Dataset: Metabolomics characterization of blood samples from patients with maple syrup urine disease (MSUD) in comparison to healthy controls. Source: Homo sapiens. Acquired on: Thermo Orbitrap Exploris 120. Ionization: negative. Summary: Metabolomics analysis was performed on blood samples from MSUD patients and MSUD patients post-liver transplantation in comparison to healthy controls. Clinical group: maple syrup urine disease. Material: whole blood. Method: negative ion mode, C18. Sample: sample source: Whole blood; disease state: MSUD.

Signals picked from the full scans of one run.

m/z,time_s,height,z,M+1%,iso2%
240.9248,127,1.1e5,-,-,-
308.2234,127,1.0e5,-,-,-
343.9949,127,9.5e4,-,-,-
226.9092,127,7.9e4,-,-,-
865.5793,127,7.4e4,-,-,-
461.1592,127,6.6e4,-,-,-
699.4970,127,6.4e4,-,-,-
348.2755,127,6.1e4,-,-,-
412.9333,127,4.6e4,-,-,-
80.9168,128,7.8e5,-,-,-
411.0940,128,6.3e5,1,22,-
277.1844,128,2.8e5,1,19,-
691.1778,128,2.4e5,1,38,-
501.1733,128,1.9e5,1,41,-
465.1021,128,1.1e5,-,-,-
747.5661,128,7.0e4,-,-,-
369.1273,128,6.8e4,-,-,-
570.1321,128,5.6e4,-,-,-
379.1561,128,3.0e5,1,22,-
622.2222,128,2.2e5,1,34,-
487.1308,128,1.5e5,-,-,-
645.3268,128,1.5e5,-,-,-
488.1279,128,1.4e5,-,-,-
857.5185,128,1.2e5,-,-,-
341.2505,128,1.2e5,-,-,-
409.1458,128,1.1e5,-,-,-
77.7925,128,1.1e5,-,-,-
146.8634,128,9.1e4,-,-,-
478.2939,128,8.9e4,-,-,-
667.3822,128,8.4e4,-,-,-
417.1932,128,8.3e4,-,-,-
475.1750,128,8.2e4,-,-,-
623.3444,128,8.1e4,-,-,-
461.3274,128,6.7e4,-,-,-
526.2471,128,6.0e4,-,-,-
567.3107,128,5.9e4,-,-,-
324.1721,128,5.8e4,-,-,-
221.1547,128,3.1e5,1,20,-
681.3978,128,2.0e5,-,-,-
397.1498,128,1.0e5,-,-,-
613.0326,128,8.3e4,-,-,-
117.0205,128,5.6e4,-,-,-
432.1934,128,5.5e4,-,-,-
191.8583,128,4.6e4,-,-,-
296.2312,128,2.5e5,-,-,-
283.2280,128,2.0e5,-,-,-
395.1300,128,6.4e4,-,-,-
412.1202,128,6.1e4,-,-,-
568.2683,128,5.8e4,-,-,-
409.0996,128,5.7e4,-,-,-
816.5761,128,5.1e4,-,-,-
393.1718,129,4.5e5,1,26,-
189.8614,129,1.2e5,-,-,-
211.1704,129,9.4e4,-,-,-
432.2175,129,8.1e4,-,-,-
374.1642,129,7.8e4,-,-,-
595.2033,129,6.6e4,-,-,-
241.9227,129,6.6e4,-,-,-
569.1337,129,6.1e4,-,-,-
813.5479,129,5.6e4,-,-,-
826.5962,129,5.3e4,-,-,-
440.1747,129,5.2e4,-,-,-
401.2531,129,5.2e4,-,-,-
112.0516,129,4.9e4,-,-,-
625.1610,129,4.8e4,-,-,-
396.1463,129,5.4e5,-,-,-
165.0409,129,3.3e5,-,-,-
323.2592,129,1.1e5,-,-,-
160.9390,129,1.1e5,-,-,-
679.0629,129,1.0e5,-,-,-
682.4014,129,9.5e4,-,-,-
646.3301,129,6.8e4,-,-,-
416.1971,129,6.7e4,-,-,-
119.0237,129,5.2e4,-,-,-
421.2267,129,2.6e5,-,-,-
623.1645,129,7.6e4,-,-,-
481.3535,129,5.6e4,-,-,-
238.9482,129,4.9e4,-,-,-
166.0404,129,4.6e4,-,-,-
323.1687,129,2.6e5,-,-,-
386.2768,129,1.1e5,-,-,-
118.0365,129,9.8e4,-,-,-
553.2663,129,8.4e4,-,-,-
777.5535,129,5.9e4,-,-,-
858.5217,129,5.6e4,-,-,-
357.2647,129,4.7e4,-,-,-
343.2661,130,7.5e5,1,14,-
619.2891,130,2.2e5,1,34,-
387.2732,130,2.2e5,-,-,-
342.2696,130,1.9e5,-,-,-
463.3430,130,1.5e5,-,-,-
600.3309,130,1.4e5,1,45,-
399.1844,130,1.2e5,-,-,-
431.1930,130,1.1e5,-,-,-
643.4434,130,7.7e4,-,-,-
311.1839,130,6.9e4,-,-,-
275.1686,130,6.2e4,-,-,-
214.9037,130,5.1e4,-,-,-
249.1860,130,3.1e5,-,-,-
498.2628,130,2.2e5,-,-,-
235.1703,130,2.1e5,-,-,-
668.4565,130,1.1e5,-,-,-
669.4591,130,9.1e4,-,-,-
629.0030,130,8.8e4,-,-,-
523.3643,130,8.6e4,-,-,-
885.6704,130,6.7e4,-,-,-
381.2624,130,5.1e4,-,-,-
203.0821,130,4.7e5,-,-,-
544.2682,130,1.3e5,-,-,-
376.2259,130,8.6e4,-,-,-
568.9820,130,8.4e4,-,-,-
150.0263,130,8.0e4,-,-,-
483.3693,130,8.0e4,-,-,-
389.2701,130,6.5e4,-,-,-
778.5656,130,6.4e4,-,-,-
305.1950,130,6.2e4,-,-,-
695.4134,131,1.6e5,1,37,-
705.1941,131,8.8e4,-,-,-
375.1324,131,7.9e4,-,-,-
804.6123,131,6.6e4,-,-,-
115.0401,131,5.6e4,-,-,-
464.3465,131,4.9e4,-,-,-
353.2004,131,8.1e5,1,17,11
89.0244,131,6.9e5,-,-,-
670.0377,131,1.9e5,-,-,-
465.3587,131,1.8e5,-,-,-
291.2001,131,1.5e5,-,-,-
894.6232,131,1.2e5,1,73,-
656.0221,131,9.7e4,-,-,-
321.2437,131,9.7e4,-,-,-
446.2331,131,9.2e4,-,-,-
332.1740,131,6.1e4,-,-,-
376.1301,131,5.9e4,-,-,-
663.0293,131,5.5e4,-,-,-
407.1874,131,3.9e5,1,28,-
425.1097,131,3.6e5,1,28,-
595.2891,131,1.8e5,-,-,-
365.2697,131,1.5e5,-,-,-
501.1464,131,1.1e5,-,-,-
81.2964,131,1.0e5,-,-,-
659.3426,131,8.2e4,-,-,-
388.1800,131,7.8e4,-,-,-
637.3600,131,7.3e4,-,-,-
389.1791,131,6.9e4,-,-,-
237.9503,131,6.8e4,-,-,-
600.5040,131,6.7e4,-,-,-
430.2125,131,6.6e4,-,-,-
700.5285,131,5.9e4,-,-,-
583.1495,131,4.9e4,-,-,-
810.5211,131,4.9e4,-,-,-
410.1620,131,5.3e5,1,21,-
515.1890,131,1.7e5,-,-,-
183.0124,131,1.6e5,-,-,-
709.4290,131,1.4e5,1,57,-
502.1441,131,1.3e5,-,-,-
636.2377,131,1.1e5,-,-,-
423.1614,131,1.1e5,-,-,-
431.2086,131,9.2e4,-,-,-
657.4591,131,9.1e4,-,-,-
763.5115,131,8.0e4,-,-,-
521.3486,131,7.4e4,-,-,-
451.3430,131,6.6e4,-,-,-
651.3760,131,6.5e4,-,-,-
489.1906,131,6.3e4,-,-,-
474.2627,131,6.2e4,-,-,-
567.2820,131,5.6e4,-,-,-
582.5103,131,5.3e4,-,-,-
679.0243,131,5.3e4,-,-,-
479.1178,131,4.8e4,-,-,-
80.9168,132,8.0e5,-,-,-
275.2017,132,7.5e5,1,22,-
337.1845,132,2.2e5,-,-,-
804.3997,132,1.7e5,1,50,-
383.1430,132,7.5e4,-,-,-
426.1362,132,6.8e4,-,-,-
475.3074,132,5.6e4,-,-,-
826.5967,132,5.3e4,-,-,-
397.2266,132,4.4e5,1,18,-
669.2963,132,1.2e5,-,-,-
576.3307,132,1.2e5,-,-,-
828.6121,132,7.8e4,-,-,-
187.1340,132,6.6e4,-,-,-
740.5236,132,5.6e4,-,-,-
452.2858,132,5.2e4,-,-,-
786.5289,132,4.8e4,-,-,-
205.1598,132,9.4e4,-,-,-
261.9846,132,8.4e4,-,-,-
782.4978,132,7.7e4,-,-,-
437.3272,132,7.5e4,-,-,-
378.1567,132,6.8e4,-,-,-
329.2699,132,5.6e4,-,-,-
430.3174,132,5.4e4,-,-,-
438.2701,132,2.5e5,1,26,-
580.3393,132,2.2e5,1,38,-
119.0329,132,1.9e5,-,-,-
626.3465,132,1.7e5,1,28,-
311.2593,132,1.4e5,-,-,-
367.2854,132,9.2e4,-,-,-
673.3579,132,8.5e4,-,-,-
299.2505,132,7.7e4,-,-,-
507.2728,132,6.2e4,-,-,-
68.9957,132,5.4e4,-,-,-
175.9513,132,5.1e4,-,-,-
117.0206,132,4.8e4,-,-,-
660.1680,133,3.0e5,-,-,-
697.1686,133,8.5e4,-,-,-
355.2854,133,7.8e4,-,-,-
644.1933,133,6.8e4,-,-,-
338.1878,133,6.3e4,-,-,-
103.0401,133,5.4e4,-,-,-
746.1138,133,4.8e4,-,-,-
524.2784,133,6.7e5,1,35,-
672.1882,133,2.8e5,1,37,-
441.2529,133,2.5e5,1,17,-
677.1578,133,1.1e5,1,45,-
371.3166,133,9.8e4,-,-,-
668.1707,133,9.3e4,-,-,-
429.3335,133,8.9e4,-,-,-
173.1183,133,7.2e4,-,-,-
437.2738,133,6.8e4,-,-,-
791.1235,133,6.7e4,1,72,-
75.0211,133,6.6e4,-,-,-
117.0557,133,6.2e4,-,-,-
632.1729,133,4.4e5,1,36,-
74.9096,133,2.0e5,-,-,-
525.3799,133,1.4e5,1,47,-
485.2790,133,1.2e5,-,-,-
430.3538,133,1.1e5,-,-,-
650.1392,133,1.1e5,-,-,-
836.4255,133,6.9e4,-,-,-
439.3430,133,6.8e4,-,-,-
457.2363,133,5.5e4,-,-,-
696.1653,134,2.0e5,-,-,-
512.2994,134,1.4e5,-,-,-
813.5481,134,5.6e4,-,-,-
273.9786,134,5.0e4,-,-,-
429.3010,134,4.8e4,-,-,-
726.5445,134,4.7e4,-,-,-
526.3150,134,6.1e5,1,23,-
201.9575,134,1.2e5,-,-,-
661.1713,134,1.2e5,-,-,-
433.3282,134,7.7e4,-,-,-
433.2362,134,7.6e4,-,-,-
529.3051,134,7.0e4,-,-,-
428.3382,134,7.0e4,-,-,-
782.5335,134,6.2e4,-,-,-
163.0374,134,4.9e4,-,-,-
237.9714,134,4.7e4,-,-,-
305.2157,134,4.6e4,-,-,-
403.2681,134,6.2e4,-,-,-
431.3162,134,5.8e4,-,-,-
570.1718,134,5.7e4,-,-,-
367.2160,134,7.0e5,1,16,-
445.2245,134,7.8e4,-,-,-
191.0712,134,4.7e4,-,-,-
807.5026,134,4.7e4,-,-,-
793.5586,134,4.6e4,-,-,-
251.2017,135,5.8e5,1,19,-
602.3466,135,5.7e5,1,35,-
407.2418,135,4.0e5,1,24,-
406.2454,135,2.2e5,-,-,-
421.2031,135,1.9e5,-,-,-
588.3309,135,1.6e5,1,31,-
599.5006,135,1.5e5,-,-,-
452.2779,135,1.1e5,-,-,-
383.2203,135,8.5e4,-,-,-
528.2734,135,8.3e4,-,-,-
736.5128,135,8.2e4,-,-,-
395.2666,135,7.0e4,-,-,-
257.2275,135,6.0e4,-,-,-
723.4447,135,5.1e4,-,-,-
515.1619,135,4.7e4,-,-,-
482.3489,135,4.8e5,1,32,-
552.3310,135,4.0e5,1,28,-
424.1776,135,2.4e5,1,25,-
403.1949,135,2.3e5,1,28,-
762.5085,135,1.6e5,-,-,-
439.1254,135,1.3e5,-,-,-
527.2978,135,1.2e5,-,-,-
468.3331,135,9.8e4,-,-,-
422.3278,135,9.3e4,-,-,-
538.3152,135,9.0e4,-,-,-
883.5340,135,7.4e4,-,-,-
424.2472,135,7.0e4,-,-,-
84.8004,135,6.5e4,-,-,-
447.3121,135,6.3e4,-,-,-
582.2818,135,5.9e4,-,-,-
359.2419,135,4.8e4,-,-,-
456.3330,135,4.7e4,-,-,-
376.2561,135,4.5e4,-,-,-
239.0597,135,4.2e5,-,-,-
213.1860,135,2.6e5,-,-,-
223.0284,135,1.8e5,-,-,-
809.5170,135,1.8e5,1,31,-
377.2524,135,8.7e4,-,-,-
361.1872,135,8.5e4,-,-,-
628.3621,135,6.6e4,-,-,-
671.4746,135,6.1e4,-,-,-
515.3745,135,5.2e4,-,-,-
299.2017,135,2.8e5,1,21,-
367.2312,135,1.7e5,-,-,-
450.2627,135,1.3e5,-,-,-
199.1340,135,1.1e5,-,-,-
443.3168,135,8.9e4,-,-,-
240.0593,135,7.8e4,-,-,-
489.2776,136,5.6e5,-,-,-
473.2827,136,5.0e5,1,32,-
526.2944,136,4.2e5,-,-,-
187.0976,136,2.9e5,-,-,-
564.3446,136,2.7e5,1,49,17
570.3412,136,7.3e4,-,-,-
264.1606,136,6.4e4,-,-,-
411.2424,136,3.0e5,-,-,-
280.2363,136,1.4e5,-,-,-
437.1771,136,5.7e4,-,-,-
660.3498,136,1.2e5,-,-,-
672.2712,136,7.4e4,-,-,-
961.4824,136,7.0e4,-,-,-
313.2750,136,6.1e4,-,-,-
185.1183,136,5.7e4,-,-,-
943.4925,136,4.9e4,-,-,-
564.3309,137,8.1e5,1,33,6
77.2573,137,4.2e5,-,-,-
455.2685,137,1.7e5,-,-,-
571.2891,137,1.4e5,-,-,-
77.3688,137,1.3e5,-,-,-
581.3210,137,1.2e5,-,-,-
77.5878,137,1.2e5,-,-,-
824.5448,137,1.1e5,1,72,-
267.2331,137,8.3e4,-,-,-
725.3229,137,8.2e4,-,-,-
646.3341,137,6.7e4,-,-,-
609.4921,137,6.5e4,-,-,-
382.2451,137,1.7e5,-,-,-
283.2432,137,1.2e5,-,-,-
765.2482,137,1.2e5,1,50,-
363.2570,137,8.1e4,-,-,-
75.7000,137,8.1e4,-,-,-
85.2496,137,7.7e4,-,-,-
535.4005,137,7.6e4,-,-,-
504.3096,137,6.4e4,-,-,-
339.2344,137,6.1e4,-,-,-
422.2064,137,5.3e4,-,-,-
85.0295,137,5.3e4,-,-,-
171.1027,137,7.2e5,1,8,-
433.2573,137,4.2e5,1,26,-
383.2419,137,3.1e5,1,20,-
432.2611,137,2.3e5,-,-,-
157.1234,137,1.7e5,-,-,-
671.2679,137,1.6e5,-,-,-
913.5158,137,1.5e5,1,91,-
369.3010,137,1.3e5,-,-,-
597.3048,137,1.2e5,1,33,-
489.3589,137,8.4e4,-,-,-
891.5306,137,7.5e4,-,-,-
936.5947,137,7.0e4,-,-,-
963.5304,137,6.0e4,-,-,-
461.3275,137,5.9e4,-,-,-
176.9501,137,5.8e4,-,-,-
69.3045,137,5.1e4,-,-,-
378.2415,137,7.2e5,1,20,-
325.2749,137,1.6e5,-,-,-
359.2204,137,1.1e5,-,-,-
499.2947,137,9.2e4,-,-,-
339.2541,137,7.2e4,-,-,-
113.9262,137,5.9e4,-,-,-
394.2631,138,2.8e5,-,-,-
239.2016,138,2.0e5,-,-,-
871.5821,138,1.8e5,-,-,-
381.2470,138,1.7e5,-,-,-
520.3856,138,1.5e5,-,-,-
415.3220,138,1.3e5,-,-,-
698.5131,138,8.8e4,-,-,-
725.5322,138,6.4e4,-,-,-
808.5136,138,3.2e5,-,-,-
596.5261,138,1.5e5,-,-,-
466.3620,138,7.2e4,-,-,-
453.3587,138,6.7e4,-,-,-
947.4672,138,4.7e4,-,-,-
377.2729,138,8.1e5,-,-,-
870.6138,138,4.4e5,-,-,-
409.2266,138,1.8e5,1,24,-
950.6101,138,9.8e4,-,-,-
96.5125,138,8.6e4,-,-,-
490.3751,138,7.1e4,-,-,-
173.0819,138,7.0e4,-,-,-
509.3850,138,6.5e4,-,-,-
716.5236,138,4.8e4,-,-,-
854.5917,138,7.6e5,-,-,-
353.2157,138,3.0e5,1,22,-
522.2839,138,1.8e5,1,26,-
265.2173,138,1.7e5,-,-,-
856.5979,138,1.2e5,-,-,-
405.2679,138,9.2e4,-,-,-
205.0140,138,8.6e4,-,-,-
509.2885,138,8.5e4,-,-,-
844.5634,138,8.1e4,1,80,-
222.9556,138,7.6e4,-,-,-
496.2683,138,6.0e4,-,-,-
115.0401,138,5.4e4,-,-,-
